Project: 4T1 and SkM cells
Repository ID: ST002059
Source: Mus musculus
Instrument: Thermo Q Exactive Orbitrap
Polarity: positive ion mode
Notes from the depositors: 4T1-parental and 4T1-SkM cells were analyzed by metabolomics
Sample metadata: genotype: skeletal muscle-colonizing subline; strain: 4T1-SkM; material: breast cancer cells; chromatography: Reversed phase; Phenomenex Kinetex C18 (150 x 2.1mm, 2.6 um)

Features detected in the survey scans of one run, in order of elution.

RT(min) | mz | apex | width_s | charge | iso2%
2.27 | 78.031 | 1.7e3 | 3 | - | -
2.27 | 256.263 | 1.7e3 | 4 | - | -
2.28 | 399.250 | 2.7e5 | 2 | 1 | -
2.28 | 421.232 | 5.7e4 | 2 | - | -
2.28 | 444.308 | 3.9e4 | 2 | 1 | -
2.28 | 178.159 | 2.9e3 | 15 | - | -
2.28 | 189.052 | 2.4e3 | 5 | - | -
2.28 | 299.162 | 2.4e3 | 10 | - | -
2.29 | 182.962 | 1.9e3 | 4 | - | -
2.30 | 211.169 | 1.8e3 | 4 | - | -
2.31 | 279.159 | 1.6e5 | 2 | 1 | -
2.31 | 301.141 | 1.1e5 | 2 | 1 | -
2.31 | 317.115 | 8.4e4 | 2 | 1 | -
2.31 | 149.023 | 7.6e4 | 2 | - | -
2.31 | 190.050 | 1.6e4 | 2 | - | -
2.31 | 205.086 | 1.3e4 | 2 | - | -
2.31 | 324.217 | 1.1e4 | 2 | - | -
2.31 | 360.244 | 5.7e3 | 7 | - | -
2.31 | 194.096 | 2.8e3 | 18 | - | -
2.31 | 296.258 | 1.6e3 | 6 | - | -
2.32 | 269.247 | 2.8e3 | 3 | - | -
2.32 | 321.166 | 1.2e4 | 3 | - | -
2.32 | 125.084 | 7.2e3 | 7 | - | -
2.32 | 422.308 | 2.4e3 | 5 | - | -
2.32 | 171.094 | 2.0e3 | 8 | - | -
2.32 | 748.526 | 1.9e3 | 8 | - | -
2.33 | 357.261 | 5.6e3 | 3 | - | -
2.33 | 214.216 | 5.4e3 | 5 | - | -
2.33 | 335.279 | 4.5e3 | 3 | - | -
2.33 | 401.287 | 4.2e3 | 2 | - | -
2.33 | 273.184 | 3.3e3 | 2 | - | -
2.33 | 396.332 | 2.8e3 | 2 | - | -
2.33 | 379.305 | 2.6e3 | 2 | - | -
2.34 | 316.284 | 3.4e4 | 2 | - | -
2.34 | 326.197 | 2.6e4 | 2 | - | -
2.34 | 360.311 | 2.4e4 | 2 | - | -
2.34 | 303.180 | 1.8e4 | 2 | - | -
2.34 | 291.253 | 1.1e4 | 2 | - | -
2.34 | 313.235 | 9.9e3 | 2 | - | -
2.34 | 352.305 | 5.1e3 | 3 | - | -
